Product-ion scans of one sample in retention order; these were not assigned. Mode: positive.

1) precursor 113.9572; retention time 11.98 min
(90.946,100)
(100.942,10)
(108.957,16)

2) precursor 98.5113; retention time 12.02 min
(87.003,100)
(90.946,9)
(95.975,15)
(96.004,67)
(97.009,36)

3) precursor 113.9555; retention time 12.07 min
(90.947,100)
(100.941,15)
(102.005,12)
(106.959,10)
(108.955,25)
(111.965,7)

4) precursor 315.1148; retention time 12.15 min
(105.032,12)
(106.032,2)
(149.059,100)
(150.063,13)

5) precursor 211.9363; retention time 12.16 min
(105.033,86)
(106.034,5)
(122.104,5)
(123.043,6)
(130.014,7)
(144.987,5)
(149.058,100)
(149.858,7)
(150.064,16)
(151.108,7)
(154.977,6)
(155.978,6)
(162.007,5)
(189.939,7)
(193.929,7)
(211.938,7)

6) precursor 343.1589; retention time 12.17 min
(105.032,19)
(149.064,4)
(150.969,2)
(163.075,100)
(164.080,14)
(175.980,2)
(179.106,3)
(195.976,2)
(205.966,2)
(233.049,2)
(239.995,2)
(243.937,2)
(276.872,2)
(290.862,3)
(292.077,2)
(296.983,3)
(302.989,2)
(307.099,3)
(309.126,3)
(335.078,3)
(335.407,3)
(341.258,3)

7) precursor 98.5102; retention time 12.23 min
(87.004,100)
(89.001,20)
(90.947,13)
(96.009,86)

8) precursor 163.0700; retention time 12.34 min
(105.033,100)
(113.962,11)
(115.998,11)
(116.970,12)
(117.975,11)
(119.976,17)
(126.973,15)
(131.047,15)
(133.974,11)
(139.978,18)
(146.948,15)

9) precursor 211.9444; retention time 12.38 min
(84.959,5)
(105.032,33)
(106.036,7)
(149.013,3)
(149.060,100)
(150.062,13)
(161.900,3)
(165.013,4)
(168.007,4)
(178.920,3)
(188.918,4)
(191.059,3)
(193.928,2)
(194.936,3)
(209.021,3)
(209.940,4)

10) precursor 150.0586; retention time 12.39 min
(104.009,15)
(105.032,100)
(106.039,16)
(110.071,14)
(126.995,8)
(132.002,27)
(133.023,15)
(146.022,11)

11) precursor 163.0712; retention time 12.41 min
(80.946,19)
(105.031,100)
(106.033,17)
(107.073,13)
(117.975,27)
(119.001,19)
(119.084,12)
(120.077,14)
(128.936,10)
(131.017,11)
(131.040,16)
(155.974,13)

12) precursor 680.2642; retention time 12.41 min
(149.061,4)
(163.075,4)
(337.103,94)
(338.131,6)
(338.195,4)
(339.101,4)
(355.107,4)
(362.355,4)
(365.032,4)
(365.137,100)
(366.136,29)
(366.843,5)
(367.144,16)
(389.204,4)
(392.748,5)
(408.480,5)
(450.802,4)
(485.681,5)
(494.748,4)
(558.801,4)
(597.009,4)
(671.893,5)

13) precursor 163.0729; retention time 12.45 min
(105.031,49)
(106.890,5)
(118.940,5)
(131.971,4)
(139.980,9)
(140.043,6)
(163.075,100)

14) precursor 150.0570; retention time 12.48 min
(104.008,12)
(104.995,6)
(105.032,100)
(106.035,15)
(128.018,15)
(132.004,11)
(136.956,8)
(144.983,13)

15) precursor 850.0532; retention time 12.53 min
(167.939,6)
(245.935,6)
(267.125,7)
(399.084,5)
(433.048,6)
(521.947,6)
(523.961,6)
(581.207,7)
(583.968,14)
(637.872,8)
(668.340,5)
(675.992,11)
(677.969,5)
(695.513,7)
(721.764,6)
(726.788,6)
(732.177,7)
(784.915,8)
(788.982,6)
(807.998,100)
(809.012,13)
(826.686,7)

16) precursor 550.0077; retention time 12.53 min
(74.933,8)
(115.955,9)
(133.967,20)
(149.065,7)
(157.175,8)
(233.053,6)
(233.077,23)
(257.242,7)
(297.771,8)
(306.812,10)
(326.792,6)
(337.102,100)
(338.103,24)
(339.116,12)
(440.966,11)
(470.989,9)
(471.962,7)
(526.983,29)
(527.507,9)
(529.493,7)
(538.477,8)
(540.503,7)

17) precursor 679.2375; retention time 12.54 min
(232.926,5)
(243.094,7)
(283.025,5)
(316.980,4)
(336.172,4)
(337.060,6)
(337.104,47)
(338.106,20)
(339.105,4)
(363.164,4)
(365.082,4)
(365.138,100)
(366.132,27)
(398.852,4)
(408.776,5)
(455.291,4)
(460.655,4)
(465.054,7)
(545.921,4)
(578.002,6)
(599.717,4)
(602.974,4)

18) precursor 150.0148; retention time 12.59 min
(84.959,8)
(89.960,8)
(105.032,100)
(131.930,7)
(150.015,20)

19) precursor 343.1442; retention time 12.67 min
(105.034,30)
(106.035,8)
(150.985,2)
(163.074,100)
(164.008,3)
(164.077,12)
(195.017,2)
(209.110,2)
(215.024,3)
(222.937,2)
(229.946,2)
(249.047,2)
(256.946,3)
(265.015,2)
(282.015,2)
(284.040,4)
(299.087,2)
(312.885,3)
(313.129,3)
(338.996,2)

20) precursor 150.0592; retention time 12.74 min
(77.038,9)
(89.057,4)
(95.048,4)
(99.948,4)
(105.033,50)
(106.035,6)
(122.023,4)
(130.967,4)
(132.003,4)
(150.061,100)

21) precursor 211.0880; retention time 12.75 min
(105.034,28)
(109.063,4)
(123.043,5)
(131.966,4)
(133.098,5)
(136.121,7)
(143.991,5)
(148.828,6)
(149.059,100)
(150.061,7)
(150.984,3)
(151.072,5)
(151.100,3)
(179.000,4)
(185.936,4)
(188.924,10)
(192.149,4)
(193.925,4)
(206.932,5)
(207.948,7)

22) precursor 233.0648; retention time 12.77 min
(77.035,30)
(105.032,52)
(155.971,30)
(175.146,21)
(188.925,37)
(191.105,40)
(191.884,29)
(197.013,21)
(201.000,23)
(204.929,35)
(211.918,36)
(214.935,35)
(215.023,100)
(215.216,19)
(216.043,22)
(217.028,24)
(218.955,52)
(225.047,26)

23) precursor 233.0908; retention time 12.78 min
(105.033,100)
(131.975,18)
(141.842,33)
(154.935,27)
(170.912,24)
(178.998,19)
(180.913,46)
(197.019,26)
(209.066,29)
(213.240,37)
(218.071,32)
(220.074,37)
(227.965,32)

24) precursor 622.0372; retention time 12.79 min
(209.172,8)
(215.021,10)
(244.917,9)
(245.936,11)
(290.889,8)
(324.402,8)
(331.958,15)
(336.274,10)
(352.035,8)
(382.795,10)
(393.975,9)
(409.922,8)
(413.967,8)
(467.976,8)
(470.979,10)
(495.898,8)
(559.937,9)
(577.013,10)
(581.277,8)
(587.519,11)
(595.881,11)
(622.032,100)

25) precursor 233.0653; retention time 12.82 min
(105.032,100)
(106.037,30)
(129.083,28)
(186.938,24)
(188.922,37)
(191.940,28)
(193.914,27)
(197.005,61)
(200.928,35)
(209.951,38)
(210.057,41)
(210.935,65)
(211.075,45)
(215.024,70)
(218.072,32)
(230.753,24)

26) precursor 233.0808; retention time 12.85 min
(84.958,10)
(105.031,13)
(115.955,3)
(149.938,4)
(165.149,4)
(171.000,3)
(179.002,13)
(189.793,5)
(197.004,3)
(200.913,6)
(206.019,4)
(209.060,5)
(210.930,3)
(211.940,5)
(213.984,3)
(215.019,7)
(218.018,2)
(222.940,6)
(227.957,4)
(233.078,100)

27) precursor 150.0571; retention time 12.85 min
(104.950,12)
(105.034,100)
(106.034,10)
(110.013,9)
(122.019,14)
(132.001,13)
(132.041,20)
(133.033,18)
(144.981,13)

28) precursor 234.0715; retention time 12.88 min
(84.958,23)
(102.056,37)
(105.031,100)
(160.854,31)
(167.970,51)
(168.921,30)
(201.006,25)
(211.923,31)

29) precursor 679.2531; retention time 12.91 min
(223.070,4)
(277.173,4)
(337.104,51)
(337.732,3)
(338.107,9)
(365.134,100)
(366.075,5)
(366.136,44)
(367.140,14)
(432.320,4)
(452.831,4)
(489.882,6)
(510.826,8)
(516.601,4)
(524.389,4)
(566.848,5)
(594.826,3)
(612.726,4)
(614.329,5)
(631.350,7)
(642.430,4)
(651.549,5)

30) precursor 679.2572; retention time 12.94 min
(149.057,5)
(302.281,4)
(337.029,5)
(337.106,65)
(338.103,16)
(358.841,6)
(365.094,7)
(365.136,100)
(365.744,6)
(366.136,30)
(367.141,10)
(375.259,5)
(384.883,5)
(435.036,5)
(455.864,6)
(491.909,4)
(509.780,4)
(559.729,4)
(606.829,4)
(617.363,5)
(637.539,4)
(648.841,4)

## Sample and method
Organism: Homo sapiens
Acquired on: maXis
Sample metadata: material: feces
Study: Danone fermentation study
Tags: fecal, fermentation, fermented foods
